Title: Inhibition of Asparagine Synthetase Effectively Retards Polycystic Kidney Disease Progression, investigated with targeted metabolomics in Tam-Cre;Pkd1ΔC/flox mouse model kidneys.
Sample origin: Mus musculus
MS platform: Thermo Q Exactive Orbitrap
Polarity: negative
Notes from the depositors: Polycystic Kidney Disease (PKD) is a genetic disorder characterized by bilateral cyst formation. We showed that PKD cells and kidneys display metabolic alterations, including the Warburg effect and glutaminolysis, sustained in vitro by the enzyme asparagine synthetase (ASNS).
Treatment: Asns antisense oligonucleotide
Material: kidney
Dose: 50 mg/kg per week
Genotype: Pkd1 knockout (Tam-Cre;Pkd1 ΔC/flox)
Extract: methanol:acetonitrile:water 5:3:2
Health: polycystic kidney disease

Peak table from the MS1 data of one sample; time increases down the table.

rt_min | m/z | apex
2.01 | 753.383 | 1.1e5
2.01 | 136.863 | 1.1e5
2.01 | 426.232 | 7.8e4
2.01 | 301.166 | 7.3e4
2.01 | 389.237 | 7.2e4
2.01 | 793.579 | 5.8e4
2.01 | 715.512 | 5.5e4
2.02 | 417.156 | 3.9e5
2.02 | 826.561 | 3.9e5
2.02 | 446.170 | 3.3e5
2.02 | 353.215 | 2.8e5
2.02 | 403.213 | 2.5e5
2.02 | 828.576 | 1.7e5
2.02 | 855.595 | 1.1e5
2.02 | 357.192 | 9.4e4
2.02 | 182.955 | 8.6e4
2.02 | 825.584 | 7.6e4
2.02 | 209.155 | 6.9e4
2.02 | 837.547 | 6.2e4
2.02 | 90.731 | 5.4e4
2.02 | 243.124 | 5.2e4
2.02 | 366.222 | 6.2e5
2.02 | 417.211 | 5.2e5
2.02 | 462.257 | 2.6e5
2.02 | 239.165 | 2.4e5
2.02 | 232.098 | 1.8e5
2.02 | 389.292 | 1.7e5
2.02 | 291.160 | 1.7e5
2.02 | 403.140 | 1.5e5
2.02 | 158.061 | 1.2e5
2.02 | 557.298 | 6.8e4
2.02 | 459.224 | 5.2e4
2.02 | 270.207 | 6.7e5
2.02 | 802.560 | 5.4e5
2.02 | 834.529 | 3.4e5
2.02 | 814.561 | 2.0e5
2.02 | 836.581 | 1.5e5
2.02 | 285.171 | 1.4e5
2.02 | 251.060 | 9.9e4
2.02 | 221.114 | 8.1e4
2.02 | 236.105 | 7.7e4
2.02 | 311.186 | 6.0e4
2.02 | 406.263 | 5.6e4
2.02 | 287.223 | 5.3e4
2.03 | 469.283 | 5.2e5
2.03 | 351.221 | 3.0e5
2.03 | 819.595 | 2.9e5
2.03 | 225.150 | 2.6e5
2.03 | 432.279 | 2.4e5
2.03 | 804.576 | 2.1e5
2.03 | 788.545 | 1.7e5
2.03 | 475.264 | 1.6e5
2.03 | 829.579 | 9.7e4
2.03 | 251.114 | 7.0e4
2.03 | 305.082 | 6.5e4
2.03 | 129.019 | 5.4e4
2.03 | 850.560 | 5.1e5
2.03 | 155.108 | 2.8e5
2.03 | 513.310 | 2.6e5
2.03 | 843.595 | 2.1e5
2.03 | 867.595 | 1.7e5
2.03 | 461.249 | 1.7e5
2.03 | 824.581 | 1.1e5
2.03 | 622.336 | 7.1e4
2.03 | 377.237 | 7.0e4
2.04 | 868.608 | 3.8e5
2.04 | 395.247 | 1.8e5
2.04 | 557.336 | 1.0e5
2.04 | 359.171 | 8.5e4
2.04 | 892.606 | 5.6e4
2.04 | 405.228 | 5.7e5
2.04 | 406.242 | 4.2e5
2.04 | 391.213 | 3.2e5
2.04 | 854.592 | 1.7e5
2.04 | 277.145 | 1.3e5
2.04 | 851.600 | 1.3e5
2.04 | 820.599 | 9.8e4
2.04 | 329.197 | 6.6e4
2.04 | 90.059 | 6.5e4
2.05 | 382.242 | 3.1e5
2.05 | 566.346 | 2.7e5
2.05 | 838.561 | 2.1e5
2.05 | 197.061 | 2.1e5
2.05 | 333.247 | 2.0e5
2.05 | 571.312 | 1.5e5
2.05 | 297.047 | 1.3e5
2.05 | 438.299 | 1.1e5
2.05 | 97.328 | 9.8e4
2.05 | 375.277 | 9.2e4
2.05 | 439.273 | 8.7e4
2.05 | 295.155 | 7.7e4
2.05 | 419.229 | 6.5e4
2.05 | 228.169 | 6.3e4
2.05 | 248.080 | 6.2e4
2.05 | 847.623 | 5.8e4
2.05 | 345.228 | 5.4e4
2.05 | 653.358 | 5.2e4
2.05 | 255.079 | 2.2e5
2.05 | 365.236 | 1.8e5
2.05 | 358.122 | 6.6e4
